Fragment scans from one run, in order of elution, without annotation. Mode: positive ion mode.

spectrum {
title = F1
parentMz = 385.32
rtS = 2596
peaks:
pk 98.135 64,
pk 107.980 65,
pk 128.949 64,
pk 202.807 64,
pk 226.144 300,
pk 240.159 380,
pk 286.710 64,
pk 312.263 96,
pk 334.728 198,
pk 335.196 122,
pk 340.101 72,
pk 340.259 513,
pk 353.207 999,
pk 362.787 227,
pk 367.223 655,
pk 368.076 497,
pk 375.294 210,
pk 375.795 655
}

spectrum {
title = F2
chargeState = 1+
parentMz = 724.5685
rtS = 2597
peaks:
pk 337.213 73,
pk 354.239 42,
pk 498.366 49,
pk 563.381 30,
pk 580.407 48,
pk 581.391 27,
pk 583.454 37,
pk 594.387 54,
pk 608.403 95,
pk 611.486 44,
pk 612.397 30,
pk 663.481 58,
pk 669.455 31,
pk 671.449 65,
pk 680.459 39,
pk 681.492 156,
pk 689.460 248,
pk 707.470 999
}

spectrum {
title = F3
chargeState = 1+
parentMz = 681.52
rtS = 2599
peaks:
pk 209.166 130,
pk 210.169 70,
pk 226.193 67,
pk 326.282 92,
pk 327.286 90,
pk 336.230 169,
pk 337.233 179,
pk 435.335 280,
pk 436.339 573,
pk 437.342 121,
pk 453.366 131,
pk 454.349 81,
pk 553.453 70,
pk 563.402 69,
pk 644.497 75,
pk 662.508 539,
pk 663.511 256,
pk 681.521 999
}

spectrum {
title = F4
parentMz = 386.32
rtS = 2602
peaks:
pk 227.176 22,
pk 337.212 282,
pk 355.223 254,
pk 369.238 999
}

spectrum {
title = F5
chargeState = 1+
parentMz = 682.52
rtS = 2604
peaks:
pk 209.166 105,
pk 210.170 89,
pk 327.286 88,
pk 336.230 111,
pk 337.234 172,
pk 338.236 105,
pk 435.336 157,
pk 436.339 414,
pk 437.342 450,
pk 453.366 88,
pk 454.370 95,
pk 455.352 82,
pk 554.457 82,
pk 564.406 80,
pk 645.501 83,
pk 663.511 762,
pk 664.514 220,
pk 682.524 999
}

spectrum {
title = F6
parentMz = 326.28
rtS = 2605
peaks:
pk 100.112 75,
pk 128.071 23,
pk 147.117 21,
pk 182.154 114,
pk 192.138 27,
pk 199.217 27,
pk 209.165 954,
pk 210.149 999,
pk 227.175 500,
pk 308.270 590,
pk 309.254 41
}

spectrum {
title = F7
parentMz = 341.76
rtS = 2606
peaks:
pk 209.165 60,
pk 210.149 255,
pk 210.168 40,
pk 211.152 203,
pk 212.155 48,
pk 227.175 116,
pk 228.159 43,
pk 228.178 139,
pk 229.162 40,
pk 268.224 22,
pk 268.725 21,
pk 276.727 88,
pk 277.229 537,
pk 277.731 999,
pk 278.232 280,
pk 331.755 71,
pk 332.257 579,
pk 332.759 235
}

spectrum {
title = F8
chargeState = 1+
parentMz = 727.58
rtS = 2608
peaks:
pk 337.213 79,
pk 346.270 65,
pk 453.346 58,
pk 498.366 194,
pk 502.263 108,
pk 580.406 64,
pk 581.384 34,
pk 608.403 133,
pk 612.302 45,
pk 665.496 45,
pk 673.468 53,
pk 679.512 41,
pk 683.506 156,
pk 691.476 157,
pk 699.507 51,
pk 709.414 49,
pk 709.486 999,
pk 710.419 66
}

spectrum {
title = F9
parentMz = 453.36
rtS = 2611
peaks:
pk 209.166 226,
pk 210.150 52,
pk 226.193 101,
pk 227.177 23,
pk 336.230 186,
pk 343.309 35,
pk 417.325 33,
pk 434.352 54,
pk 435.335 999
}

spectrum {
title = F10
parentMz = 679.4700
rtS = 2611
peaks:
pk 209.166 59,
pk 210.150 31,
pk 226.193 31,
pk 326.283 75,
pk 336.230 119,
pk 337.215 29,
pk 417.326 21,
pk 435.336 211,
pk 436.320 65,
pk 452.363 137,
pk 453.346 49,
pk 552.452 42,
pk 562.400 84,
pk 569.479 35,
pk 643.495 88,
pk 661.506 999,
pk 662.509 334
}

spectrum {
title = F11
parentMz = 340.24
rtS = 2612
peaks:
pk 209.166 45,
pk 210.150 240,
pk 227.177 184,
pk 228.161 54,
pk 267.724 33,
pk 276.729 999,
pk 277.231 110,
pk 331.256 651,
pk 331.757 60
}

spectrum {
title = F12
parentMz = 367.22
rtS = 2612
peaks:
pk 209.165 81,
pk 236.124 35,
pk 245.130 113,
pk 254.135 25,
pk 303.669 23,
pk 317.685 21,
pk 330.693 28,
pk 349.209 127,
pk 349.710 53,
pk 357.218 54,
pk 357.710 138,
pk 358.214 999,
pk 358.715 340
}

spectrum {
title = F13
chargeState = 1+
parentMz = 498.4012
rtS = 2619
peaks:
pk 272.197 185,
pk 337.212 762,
pk 338.217 126,
pk 341.279 129,
pk 354.239 261,
pk 355.222 197,
pk 370.243 100,
pk 382.234 559,
pk 454.292 177,
pk 454.347 180,
pk 463.290 86,
pk 467.295 352,
pk 471.316 115,
pk 471.373 209,
pk 481.100 92,
pk 481.301 999,
pk 481.358 203,
pk 482.341 107
}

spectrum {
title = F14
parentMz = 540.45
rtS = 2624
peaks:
pk 198.149 110,
pk 201.102 191,
pk 209.165 240,
pk 210.149 127,
pk 226.192 60,
pk 227.176 63,
pk 297.254 74,
pk 314.280 601,
pk 336.228 211,
pk 337.212 131,
pk 343.307 801,
pk 417.323 39,
pk 424.317 239,
pk 435.333 400,
pk 453.344 749,
pk 522.438 999,
pk 523.114 40,
pk 540.449 125
}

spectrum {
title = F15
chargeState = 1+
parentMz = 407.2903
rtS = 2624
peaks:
pk 227.179 259,
pk 244.206 68,
pk 245.190 42,
pk 262.217 176,
pk 279.243 44,
pk 280.227 250,
pk 288.196 24,
pk 336.232 27,
pk 353.259 268,
pk 354.243 79,
pk 371.269 667,
pk 372.253 33,
pk 389.280 999
}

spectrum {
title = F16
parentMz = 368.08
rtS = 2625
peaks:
pk 209.165 27,
pk 245.130 34,
pk 322.035 24,
pk 349.209 31,
pk 350.066 999,
pk 358.214 330,
pk 358.715 145,
pk 359.215 92
}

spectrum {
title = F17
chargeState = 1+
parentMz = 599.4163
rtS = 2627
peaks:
pk 172.113 29,
pk 209.166 66,
pk 210.150 98,
pk 228.176 211,
pk 245.203 231,
pk 337.215 36,
pk 354.257 430,
pk 355.240 884,
pk 356.243 37,
pk 373.251 44,
pk 453.362 48,
pk 454.346 785,
pk 455.349 37,
pk 471.372 999,
pk 472.376 57,
pk 581.410 722,
pk 582.414 47,
pk 599.421 830
}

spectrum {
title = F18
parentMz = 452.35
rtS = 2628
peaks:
pk 209.166 572,
pk 210.150 120,
pk 226.192 208,
pk 227.176 44,
pk 228.161 48,
pk 326.281 50,
pk 335.246 31,
pk 336.229 385,
pk 343.308 50,
pk 417.324 79,
pk 434.351 116,
pk 435.335 999
}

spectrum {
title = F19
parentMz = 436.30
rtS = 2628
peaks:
pk 182.154 44,
pk 209.165 270,
pk 210.149 299,
pk 210.168 81,
pk 211.152 51,
pk 226.191 501,
pk 227.195 139,
pk 228.160 57,
pk 309.254 57,
pk 326.281 40,
pk 335.244 47,
pk 336.228 999,
pk 337.214 252,
pk 337.231 456,
pk 413.772 247,
pk 414.274 25,
pk 417.322 339,
pk 418.325 210
}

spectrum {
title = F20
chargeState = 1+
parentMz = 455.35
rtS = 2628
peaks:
pk 209.165 190,
pk 210.149 48,
pk 210.168 183,
pk 211.152 48,
pk 226.191 65,
pk 227.195 62,
pk 228.174 32,
pk 327.284 29,
pk 336.228 67,
pk 337.232 198,
pk 355.238 26,
pk 418.326 63,
pk 436.336 999,
pk 437.339 139,
pk 455.349 222
}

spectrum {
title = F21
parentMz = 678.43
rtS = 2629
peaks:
pk 207.149 49,
pk 209.165 48,
pk 324.264 148,
pk 336.228 111,
pk 337.212 37,
pk 433.317 339,
pk 435.333 97,
pk 451.327 57,
pk 452.312 62,
pk 452.359 82,
pk 453.343 32,
pk 469.339 20,
pk 471.354 62,
pk 549.448 126,
pk 550.432 327,
pk 562.396 48,
pk 659.485 999
}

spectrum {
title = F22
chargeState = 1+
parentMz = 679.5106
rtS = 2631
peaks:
pk 209.166 82,
pk 210.150 42,
pk 326.282 98,
pk 336.230 165,
pk 337.215 43,
pk 435.336 283,
pk 436.320 95,
pk 452.363 199,
pk 453.346 62,
pk 552.452 41,
pk 562.400 114,
pk 569.479 47,
pk 643.495 109,
pk 644.499 41,
pk 661.506 999,
pk 662.509 425,
pk 663.513 65,
pk 679.516 712
}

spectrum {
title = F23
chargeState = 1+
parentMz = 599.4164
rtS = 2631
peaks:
pk 172.113 28,
pk 209.166 58,
pk 210.150 78,
pk 228.176 223,
pk 245.203 227,
pk 337.215 37,
pk 354.257 368,
pk 355.241 780,
pk 356.244 98,
pk 373.251 47,
pk 453.362 40,
pk 454.346 660,
pk 455.350 84,
pk 471.373 863,
pk 472.376 164,
pk 581.411 571,
pk 582.414 133,
pk 599.421 999
}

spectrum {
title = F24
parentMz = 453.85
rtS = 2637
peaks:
pk 209.166 133,
pk 210.150 40,
pk 226.193 58,
pk 336.230 120,
pk 380.808 23,
pk 417.325 31,
pk 435.335 999,
pk 436.339 20,
pk 444.340 103,
pk 444.842 56
}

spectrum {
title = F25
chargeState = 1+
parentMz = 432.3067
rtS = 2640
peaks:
pk 120.023 225,
pk 208.953 79,
pk 209.165 472,
pk 210.149 111,
pk 210.950 169,
pk 308.270 70,
pk 310.760 92,
pk 318.921 84,
pk 320.919 999,
pk 322.916 778,
pk 326.280 203,
pk 334.213 79,
pk 336.227 159,
pk 388.091 84,
pk 411.369 74,
pk 415.308 65,
pk 423.808 83,
pk 424.307 101
}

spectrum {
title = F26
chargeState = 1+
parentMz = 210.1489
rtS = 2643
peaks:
pk 100.076 25,
pk 100.112 97,
pk 111.044 92,
pk 112.076 31,
pk 126.091 51,
pk 127.087 33,
pk 128.071 237,
pk 139.087 46,
pk 140.071 76,
pk 164.143 52,
pk 166.159 29,
pk 182.154 999,
pk 192.138 183
}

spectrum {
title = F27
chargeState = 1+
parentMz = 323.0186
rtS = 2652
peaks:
pk 223.039 20,
pk 251.034 213,
pk 295.024 281,
pk 304.024 999,
pk 305.028 243,
pk 323.019 237
}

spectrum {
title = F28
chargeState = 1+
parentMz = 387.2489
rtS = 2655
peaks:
pk 210.149 20,
pk 227.176 39,
pk 228.160 34,
pk 242.175 31,
pk 337.212 416,
pk 355.223 312,
pk 369.238 999
}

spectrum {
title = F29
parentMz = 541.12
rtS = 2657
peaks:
pk 198.149 38,
pk 201.102 999,
pk 209.165 99,
pk 210.149 48,
pk 314.281 243,
pk 315.284 39,
pk 336.228 66,
pk 337.213 66,
pk 343.307 331,
pk 344.311 61,
pk 424.317 109,
pk 435.333 135,
pk 453.344 300,
pk 454.347 73,
pk 517.834 49,
pk 522.438 366,
pk 523.114 304,
pk 523.441 118
}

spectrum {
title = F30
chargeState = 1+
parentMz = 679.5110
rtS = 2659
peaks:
pk 209.167 131,
pk 210.151 62,
pk 326.283 115,
pk 336.231 223,
pk 435.337 422,
pk 436.323 95,
pk 436.340 131,
pk 452.363 229,
pk 453.347 73,
pk 453.368 73,
pk 562.400 111,
pk 569.480 54,
pk 643.497 99,
pk 644.500 58,
pk 661.507 508,
pk 662.510 311,
pk 663.514 55,
pk 679.517 999
}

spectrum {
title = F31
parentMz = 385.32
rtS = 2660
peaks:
pk 127.129 29,
pk 160.078 37,
pk 188.200 32,
pk 233.912 30,
pk 234.177 73,
pk 240.155 44,
pk 310.335 37,
pk 334.728 114,
pk 340.258 66,
pk 353.207 178,
pk 367.092 53,
pk 367.223 125,
pk 368.076 999,
pk 375.796 65
}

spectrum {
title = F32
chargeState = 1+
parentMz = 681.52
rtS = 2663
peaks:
pk 209.165 76,
pk 226.192 37,
pk 326.281 54,
pk 327.284 42,
pk 336.229 95,
pk 337.232 84,
pk 435.334 178,
pk 436.337 308,
pk 437.340 57,
pk 452.360 44,
pk 453.364 80,
pk 454.346 63,
pk 553.452 46,
pk 563.400 46,
pk 644.495 50,
pk 662.506 383,
pk 663.509 166,
pk 681.517 999
}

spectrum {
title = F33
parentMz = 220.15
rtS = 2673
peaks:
pk 87.881 54,
pk 88.076 60,
pk 97.937 49,
pk 100.120 64,
pk 100.964 55,
pk 112.966 56,
pk 115.926 52,
pk 120.024 256,
pk 156.022 56,
pk 174.019 165,
pk 177.018 85,
pk 180.234 50,
pk 186.102 53,
pk 192.029 999,
pk 192.045 455,
pk 193.032 70,
pk 203.016 57,
pk 205.911 57
}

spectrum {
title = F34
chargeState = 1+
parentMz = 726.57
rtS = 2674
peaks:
pk 266.265 58,
pk 267.270 54,
pk 299.823 58,
pk 329.709 63,
pk 351.105 55,
pk 387.926 64,
pk 389.059 55,
pk 408.961 54,
pk 569.266 53,
pk 578.366 70,
pk 581.407 73,
pk 609.414 59,
pk 680.472 74,
pk 682.492 138,
pk 690.463 294,
pk 708.471 999,
pk 714.547 77,
pk 717.260 80
}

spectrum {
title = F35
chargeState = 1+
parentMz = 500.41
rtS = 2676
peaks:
pk 228.175 173,
pk 245.201 207,
pk 275.212 78,
pk 288.182 61,
pk 337.210 85,
pk 340.142 59,
pk 355.238 999,
pk 356.241 153,
pk 364.209 81,
pk 419.229 82,
pk 437.239 196,
pk 448.429 61,
pk 464.358 68,
pk 468.306 152,
pk 482.063 93,
pk 482.345 120,
pk 482.785 67,
pk 483.368 67
}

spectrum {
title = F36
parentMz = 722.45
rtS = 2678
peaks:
pk 385.219 22,
pk 504.337 21,
pk 592.391 27,
pk 655.896 40,
pk 677.396 81,
pk 677.910 34,
pk 699.925 999
}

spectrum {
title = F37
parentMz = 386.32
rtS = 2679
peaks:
pk 172.112 37,
pk 227.175 22,
pk 228.175 120,
pk 245.201 95,
pk 337.212 293,
pk 355.226 277,
pk 355.235 274,
pk 369.238 999
}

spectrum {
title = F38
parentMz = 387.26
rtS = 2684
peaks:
pk 210.149 27,
pk 227.176 41,
pk 228.160 38,
pk 228.175 25,
pk 242.175 34,
pk 337.212 449,
pk 355.223 323,
pk 369.238 999,
pk 387.264 35
}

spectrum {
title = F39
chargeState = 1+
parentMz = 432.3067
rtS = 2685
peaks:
pk 120.024 135,
pk 208.953 134,
pk 210.149 49,
pk 210.950 176,
pk 211.201 37,
pk 310.759 100,
pk 318.922 122,
pk 319.926 49,
pk 320.919 755,
pk 321.924 75,
pk 322.916 474,
pk 350.082 39,
pk 387.090 462,
pk 387.135 183,
pk 398.324 44,
pk 414.080 999,
pk 423.351 108,
pk 423.805 87
}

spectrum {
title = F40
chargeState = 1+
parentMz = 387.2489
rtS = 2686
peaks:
pk 172.112 102,
pk 227.175 24,
pk 228.175 297,
pk 229.178 28,
pk 245.201 255,
pk 246.205 27,
pk 337.212 198,
pk 338.216 40,
pk 355.238 666,
pk 356.241 104,
pk 369.238 999,
pk 370.242 158
}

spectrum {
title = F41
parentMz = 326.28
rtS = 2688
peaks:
pk 100.112 71,
pk 120.024 37,
pk 128.071 22,
pk 182.154 98,
pk 192.138 26,
pk 199.217 44,
pk 209.165 913,
pk 210.149 999,
pk 227.176 444,
pk 308.186 109,
pk 308.270 641,
pk 309.254 42,
pk 317.257 29
}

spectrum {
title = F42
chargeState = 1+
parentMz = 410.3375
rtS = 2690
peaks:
pk 149.133 218,
pk 167.143 118,
pk 184.170 57,
pk 209.165 599,
pk 227.176 296,
pk 266.211 54,
pk 276.196 37,
pk 294.206 999,
pk 392.327 796
}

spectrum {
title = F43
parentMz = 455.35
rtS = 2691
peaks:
pk 209.165 191,
pk 210.149 47,
pk 210.168 190,
pk 211.152 45,
pk 226.191 66,
pk 227.195 64,
pk 327.284 26,
pk 336.228 70,
pk 337.232 191,
pk 418.326 63,
pk 436.336 999,
pk 437.339 168,
pk 455.349 60
}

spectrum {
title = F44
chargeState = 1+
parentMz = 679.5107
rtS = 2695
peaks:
pk 209.167 101,
pk 210.151 52,
pk 326.283 115,
pk 336.231 194,
pk 337.215 53,
pk 435.337 358,
pk 436.321 108,
pk 436.339 84,
pk 452.363 225,
pk 453.346 74,
pk 453.367 50,
pk 562.400 130,
pk 569.479 53,
pk 643.496 120,
pk 661.506 900,
pk 662.510 450,
pk 663.513 75,
pk 679.516 999
}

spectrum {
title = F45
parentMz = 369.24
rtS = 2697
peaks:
pk 210.149 109,
pk 227.176 40,
pk 228.160 55,
pk 242.175 61,
pk 337.212 999,
pk 350.066 87,
pk 351.069 274
}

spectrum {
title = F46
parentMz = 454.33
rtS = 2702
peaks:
pk 209.165 354,
pk 210.149 84,
pk 210.168 62,
pk 226.191 121,
pk 227.195 21,
pk 228.159 20,
pk 326.280 35,
pk 335.244 21,
pk 336.228 214,
pk 337.232 60,
pk 343.306 21,
pk 417.323 47,
pk 418.326 24,
pk 435.333 999,
pk 436.337 507
}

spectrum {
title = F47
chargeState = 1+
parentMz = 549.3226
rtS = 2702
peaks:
pk 222.097 59,
pk 222.170 52,
pk 236.186 58,
pk 253.188 57,
pk 266.196 94,
pk 267.204 65,
pk 280.212 80,
pk 297.215 60,
pk 310.222 160,
pk 324.238 103,
pk 341.241 58,
pk 354.249 53,
pk 368.264 71,
pk 398.275 282,
pk 414.270 49,
pk 442.301 56,
pk 458.296 121,
pk 504.265 999
}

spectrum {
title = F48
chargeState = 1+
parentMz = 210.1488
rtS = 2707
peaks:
pk 100.076 37,
pk 100.112 142,
pk 101.115 44,
pk 110.060 26,
pk 111.044 136,
pk 112.076 44,
pk 120.024 28,
pk 126.091 66,
pk 127.087 53,
pk 128.071 333,
pk 139.087 74,
pk 140.071 115,
pk 140.090 55,
pk 147.117 30,
pk 164.143 68,
pk 166.159 47,
pk 182.154 999,
pk 192.138 302
}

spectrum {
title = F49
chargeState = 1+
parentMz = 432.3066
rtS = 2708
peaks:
pk 120.024 315,
pk 208.953 182,
pk 209.165 386,
pk 210.148 93,
pk 210.950 290,
pk 264.851 67,
pk 310.760 97,
pk 318.920 101,
pk 320.919 999,
pk 322.916 898,
pk 336.228 182,
pk 352.238 89,
pk 388.093 150,
pk 398.322 76,
pk 415.077 101,
pk 415.093 91,
pk 423.351 133,
pk 427.960 72
}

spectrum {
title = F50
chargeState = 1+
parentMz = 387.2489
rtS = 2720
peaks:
pk 210.149 32,
pk 227.176 41,
pk 228.159 36,
pk 242.175 37,
pk 337.212 460,
pk 355.223 314,
pk 369.238 999
}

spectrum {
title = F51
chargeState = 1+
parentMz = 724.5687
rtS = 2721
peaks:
pk 229.037 63,
pk 264.861 66,
pk 363.415 65,
pk 407.260 60,
pk 445.311 62,
pk 500.415 66,
pk 506.106 227,
pk 523.113 437,
pk 524.117 999,
pk 584.937 68,
pk 612.215 70,
pk 631.156 77,
pk 633.629 71,
pk 678.492 83,
pk 679.410 484,
pk 701.435 96,
pk 706.453 192,
pk 714.557 62
}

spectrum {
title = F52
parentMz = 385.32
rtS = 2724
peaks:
pk 120.024 112,
pk 175.003 58,
pk 199.152 39,
pk 234.179 56,
pk 315.284 50,
pk 316.287 107,
pk 334.728 148,
pk 335.230 100,
pk 335.729 31,
pk 350.067 44,
pk 353.207 259,
pk 357.059 34,
pk 357.088 32,
pk 367.091 94,
pk 367.222 110,
pk 368.077 999,
pk 375.294 103,
pk 375.797 65
}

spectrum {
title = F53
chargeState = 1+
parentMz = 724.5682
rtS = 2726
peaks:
pk 337.213 64,
pk 354.242 39,
pk 453.345 49,
pk 499.385 45,
pk 524.119 85,
pk 525.122 118,
pk 608.404 50,
pk 611.487 39,
pk 612.393 38,
pk 663.478 58,
pk 671.450 63,
pk 679.514 57,
pk 680.414 87,
pk 681.490 151,
pk 689.460 252,
pk 706.059 44,
pk 707.470 999,
pk 707.551 97
}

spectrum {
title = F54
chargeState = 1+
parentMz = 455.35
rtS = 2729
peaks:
pk 209.166 77,
pk 210.150 25,
pk 210.170 73,
pk 226.193 29,
pk 227.196 27,
pk 327.282 445,
pk 336.230 26,
pk 337.234 74,
pk 344.309 28,
pk 418.328 25,
pk 436.336 999,
pk 437.341 103,
pk 455.349 640
}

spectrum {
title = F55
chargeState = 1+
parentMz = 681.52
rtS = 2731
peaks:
pk 209.166 60,
pk 326.282 42,
pk 327.286 40,
pk 336.230 77,
pk 337.234 77,
pk 435.336 130,
pk 436.339 244,
pk 437.322 37,
pk 452.363 46,
pk 453.366 83,
pk 454.349 53,
pk 553.455 49,
pk 563.403 57,
pk 570.482 32,
pk 644.498 67,
pk 662.509 852,
pk 663.512 342,
pk 681.521 999
}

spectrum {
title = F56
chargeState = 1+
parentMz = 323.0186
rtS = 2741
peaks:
pk 223.039 21,
pk 251.034 207,
pk 295.024 300,
pk 304.024 999,
pk 305.028 274,
pk 305.223 22,
pk 306.076 20,
pk 323.019 228
}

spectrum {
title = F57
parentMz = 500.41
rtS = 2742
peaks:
pk 210.149 86,
pk 227.176 35,
pk 228.160 36,
pk 242.138 24,
pk 242.175 36,
pk 259.202 245,
pk 322.250 21,
pk 337.212 539,
pk 340.260 67,
pk 341.244 47,
pk 355.223 174,
pk 369.239 999,
pk 437.312 49,
pk 450.296 32,
pk 468.307 437,
pk 482.323 368
}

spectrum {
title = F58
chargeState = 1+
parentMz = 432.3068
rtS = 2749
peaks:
pk 120.024 111,
pk 208.952 58,
pk 210.950 98,
pk 310.760 76,
pk 311.260 51,
pk 318.922 88,
pk 319.924 43,
pk 320.919 403,
pk 321.922 56,
pk 322.916 270,
pk 369.192 72,
pk 386.087 61,
pk 387.091 484,
pk 391.726 46,
pk 411.370 44,
pk 414.080 999,
pk 423.331 49,
pk 423.353 65
}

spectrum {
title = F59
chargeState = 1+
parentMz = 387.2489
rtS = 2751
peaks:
pk 120.024 44,
pk 228.174 41,
pk 242.190 376,
pk 243.194 67,
pk 245.201 46,
pk 259.217 399,
pk 260.220 73,
pk 279.029 37,
pk 287.175 30,
pk 337.213 69,
pk 338.216 205,
pk 355.226 106,
pk 355.235 110,
pk 356.226 245,
pk 369.238 318,
pk 370.242 999
}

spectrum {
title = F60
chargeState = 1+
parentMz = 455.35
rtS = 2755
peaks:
pk 209.165 141,
pk 210.149 33,
pk 210.168 125,
pk 211.152 34,
pk 226.191 44,
pk 227.195 41,
pk 327.280 162,
pk 336.228 49,
pk 337.232 143,
pk 418.326 50,
pk 436.335 999,
pk 437.339 91,
pk 455.349 539
}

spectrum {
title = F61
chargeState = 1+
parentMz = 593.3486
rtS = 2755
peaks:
pk 222.097 70,
pk 236.186 79,
pk 266.196 93,
pk 267.204 72,
pk 280.212 78,
pk 297.214 78,
pk 310.222 136,
pk 324.238 154,
pk 338.254 77,
pk 354.249 200,
pk 368.264 106,
pk 398.275 86,
pk 412.290 71,
pk 442.301 456,
pk 458.296 88,
pk 486.327 87,
pk 502.322 178,
pk 548.291 999
}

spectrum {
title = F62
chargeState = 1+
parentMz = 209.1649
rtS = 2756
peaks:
pk 82.065 32,
pk 83.086 55,
pk 84.081 28,
pk 96.081 55,
pk 100.112 999,
pk 110.060 113,
pk 122.060 30,
pk 127.087 661,
pk 139.087 997,
pk 192.138 62,
pk 209.165 24
}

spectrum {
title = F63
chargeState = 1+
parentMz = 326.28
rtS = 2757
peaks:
pk 100.112 71,
pk 120.024 25,
pk 128.071 21,
pk 163.133 94,
pk 182.154 76,
pk 182.190 28,
pk 192.138 21,
pk 199.217 51,
pk 209.165 999,
pk 210.149 925,
pk 227.176 445,
pk 281.196 21,
pk 308.205 168,
pk 308.242 130,
pk 308.270 799,
pk 309.254 46
}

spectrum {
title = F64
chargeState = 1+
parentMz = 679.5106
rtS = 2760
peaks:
pk 209.167 113,
pk 210.151 54,
pk 326.283 107,
pk 336.231 202,
pk 337.215 52,
pk 435.337 376,
pk 436.321 97,
pk 436.340 99,
pk 452.363 218,
pk 453.347 69,
pk 453.368 60,
pk 562.400 110,
pk 643.496 106,
pk 644.500 58,
pk 661.507 676,
pk 662.510 418,
pk 663.514 76,
pk 679.516 999
}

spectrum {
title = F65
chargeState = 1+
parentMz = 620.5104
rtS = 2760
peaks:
pk 209.166 259,
pk 210.150 121,
pk 226.193 62,
pk 260.203 65,
pk 278.213 132,
pk 326.283 64,
pk 336.231 187,
pk 343.309 530,
pk 376.335 115,
pk 377.319 76,
pk 394.345 610,
pk 395.349 60,
pk 435.336 241,
pk 453.347 448,
pk 504.383 95,
pk 602.505 999,
pk 603.508 164,
pk 620.515 388
}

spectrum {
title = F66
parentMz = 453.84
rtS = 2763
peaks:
pk 209.165 135,
pk 210.149 36,
pk 226.192 62,
pk 336.229 128,
pk 417.323 34,
pk 435.334 999,
pk 436.337 46,
pk 444.339 60,
pk 444.840 29
}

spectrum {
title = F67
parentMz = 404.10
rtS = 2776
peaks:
pk 120.024 47,
pk 135.081 417,
pk 145.065 41,
pk 161.096 21,
pk 173.096 999,
pk 209.117 859,
pk 293.154 48,
pk 341.174 21,
pk 359.061 21,
pk 371.245 38,
pk 385.082 78,
pk 385.247 30,
pk 386.084 67,
pk 386.233 447,
pk 386.281 72,
pk 394.313 44,
pk 395.278 46
}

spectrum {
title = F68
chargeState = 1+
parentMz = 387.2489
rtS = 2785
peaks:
pk 210.149 47,
pk 227.175 47,
pk 228.159 49,
pk 242.175 42,
pk 259.202 20,
pk 337.212 509,
pk 355.223 321,
pk 369.238 999
}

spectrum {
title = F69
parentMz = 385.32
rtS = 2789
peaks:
pk 120.024 94,
pk 175.002 86,
pk 193.138 44,
pk 210.079 35,
pk 226.144 33,
pk 234.178 159,
pk 302.196 48,
pk 334.728 407,
pk 335.229 118,
pk 350.065 47,
pk 353.207 219,
pk 357.059 71,
pk 357.087 64,
pk 367.092 103,
pk 367.223 104,
pk 368.076 999,
pk 375.295 67,
pk 375.796 57
}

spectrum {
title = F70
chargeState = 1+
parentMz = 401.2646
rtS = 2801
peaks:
pk 224.165 25,
pk 241.191 26,
pk 242.175 55,
pk 256.191 45,
pk 337.212 72,
pk 351.228 204,
pk 369.202 21,
pk 369.238 628,
pk 383.217 64,
pk 383.254 999
}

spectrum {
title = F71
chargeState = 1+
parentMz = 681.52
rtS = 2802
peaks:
pk 209.165 57,
pk 210.169 32,
pk 326.281 41,
pk 327.284 39,
pk 336.229 81,
pk 337.232 76,
pk 435.334 123,
pk 436.337 237,
pk 437.321 39,
pk 452.360 45,
pk 453.364 85,
pk 454.347 47,
pk 553.453 49,
pk 563.400 63,
pk 644.495 74,
pk 662.505 999,
pk 663.509 319,
pk 681.518 974
}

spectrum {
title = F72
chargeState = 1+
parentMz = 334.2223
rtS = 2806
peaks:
pk 82.951 38,
pk 100.112 99,
pk 115.880 46,
pk 120.024 261,
pk 161.890 52,
pk 177.862 32,
pk 199.957 44,
pk 208.182 53,
pk 209.165 999,
pk 226.191 346,
pk 267.775 40,
pk 299.808 39,
pk 316.854 78,
pk 317.233 749
}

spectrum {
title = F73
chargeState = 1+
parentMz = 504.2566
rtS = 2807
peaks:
pk 275.149 25,
pk 276.152 48,
pk 294.163 23,
pk 326.145 24,
pk 382.172 32,
pk 384.050 89,
pk 412.045 311,
pk 413.049 54,
pk 424.182 43,
pk 441.189 122,
pk 442.192 999,
pk 459.199 73,
pk 460.203 444,
pk 460.282 25,
pk 487.093 83,
pk 488.097 23
}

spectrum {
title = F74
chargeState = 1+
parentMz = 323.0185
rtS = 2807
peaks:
pk 196.133 51,
pk 223.039 25,
pk 251.034 253,
pk 295.024 315,
pk 304.024 999,
pk 305.027 273,
pk 323.019 233
}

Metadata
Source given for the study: environmental samples
MS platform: LTQ Orbitrap Velos Pro
Preparation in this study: Filtered stream water, nano-HPLC on in-house C18 column (ACN/water/formic acid gradient), LTQ Orbitrap Velos Pro, positive ESI, data-dependent top 5 CID MS2.
Health: hydraulic fracturing impacted
Treatment: DBNPA biocide
Setting: Laurel stream
Microcosm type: biotic
Material: stream water
Time: day 0
Dataset: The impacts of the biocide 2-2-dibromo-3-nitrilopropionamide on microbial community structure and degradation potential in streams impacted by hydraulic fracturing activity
